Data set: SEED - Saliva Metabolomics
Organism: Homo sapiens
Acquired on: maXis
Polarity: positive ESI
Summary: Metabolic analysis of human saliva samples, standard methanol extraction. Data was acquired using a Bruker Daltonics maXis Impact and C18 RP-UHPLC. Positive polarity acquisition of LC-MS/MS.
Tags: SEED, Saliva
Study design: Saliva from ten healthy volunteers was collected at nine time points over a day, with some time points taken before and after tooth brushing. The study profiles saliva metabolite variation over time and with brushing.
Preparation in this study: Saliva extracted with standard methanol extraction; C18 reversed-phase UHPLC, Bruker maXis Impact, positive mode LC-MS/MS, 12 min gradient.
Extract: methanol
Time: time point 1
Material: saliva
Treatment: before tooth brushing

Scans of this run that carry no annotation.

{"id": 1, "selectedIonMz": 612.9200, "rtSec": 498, "mz_values": [162.054,175.136,331.209,389.254,447.293,505.341,506.339,563.386,564.383,611.417,612.921], "intensity_values": [3,3,5,13,8,4,4,4,4,14,100]}

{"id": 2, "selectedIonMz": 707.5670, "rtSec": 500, "mz_values": [95.086,184.075,185.079,267.289,280.275,322.314,339.292,340.296,341.299,342.303,364.263,365.269,563.538,564.539,565.540,566.555,567.558,568.562], "intensity_values": [4,100,5,4,4,3,25,39,23,4,6,5,4,27,12,48,21,4]}

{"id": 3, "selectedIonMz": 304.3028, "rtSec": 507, "mz_values": [80.051,91.054,302.308,304.303], "intensity_values": [21,3,7,100]}

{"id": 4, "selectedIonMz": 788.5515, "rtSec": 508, "mz_values": [125.001,184.075,185.078,603.539,604.543,605.547], "intensity_values": [2,100,5,30,15,4]}

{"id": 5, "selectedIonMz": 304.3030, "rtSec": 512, "mz_values": [80.051,88.075,304.302], "intensity_values": [29,4,100]}

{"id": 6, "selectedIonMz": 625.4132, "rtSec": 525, "mz_values": [393.972,415.977,455.991,475.997,477.993,540.007,541.015,558.021,622.032,623.036,623.347], "intensity_values": [4,2,3,5,5,13,2,5,100,26,2]}

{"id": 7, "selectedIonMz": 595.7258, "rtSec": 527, "mz_values": [70.066,89.060,115.088,116.072,116.090,133.095,141.067,159.077,177.113,209.191,305.259,323.271,324.260,341.282,342.285,359.297,371.328,579.511], "intensity_values": [5,4,100,11,6,10,5,6,4,13,16,48,28,43,9,12,10,8]}

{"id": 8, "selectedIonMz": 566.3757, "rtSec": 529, "mz_values": [89.061,133.086,144.078,166.092,177.112,184.075,221.141,299.308,333.186,377.215,421.241,485.348,564.385], "intensity_values": [53,70,28,65,100,28,31,16,32,16,16,17,20]}

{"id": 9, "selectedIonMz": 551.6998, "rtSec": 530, "mz_values": [89.060,133.086,144.077,177.114,223.068,282.292,298.348,299.063,333.182,377.221,437.251,549.449], "intensity_values": [100,41,37,84,81,41,82,38,38,43,37,51]}

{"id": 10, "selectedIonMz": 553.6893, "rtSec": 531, "mz_values": [89.059,133.085,144.076,177.117,232.132,297.252,298.352,310.316,355.074,419.240,421.247,550.550,550.632,551.350,551.500,551.635,553.688], "intensity_values": [4,6,2,3,3,2,7,2,6,2,3,3,100,2,3,58,11]}

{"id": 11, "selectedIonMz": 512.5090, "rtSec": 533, "mz_values": [88.077,95.087,228.234,256.266,257.269,274.277,283.266,284.267,285.273,311.293,312.300,509.370,510.388,512.507], "intensity_values": [9,3,13,94,19,8,100,26,3,12,5,5,3,77]}

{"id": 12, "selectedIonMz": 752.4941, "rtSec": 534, "mz_values": [120.968,133.087,144.078,146.981,164.010,184.075,185.079,361.277,362.279,587.547,609.524,695.468,707.505,708.512,709.388,711.381,750.545,752.495], "intensity_values": [7,4,3,5,11,100,5,8,3,4,3,3,10,4,4,3,10,36]}
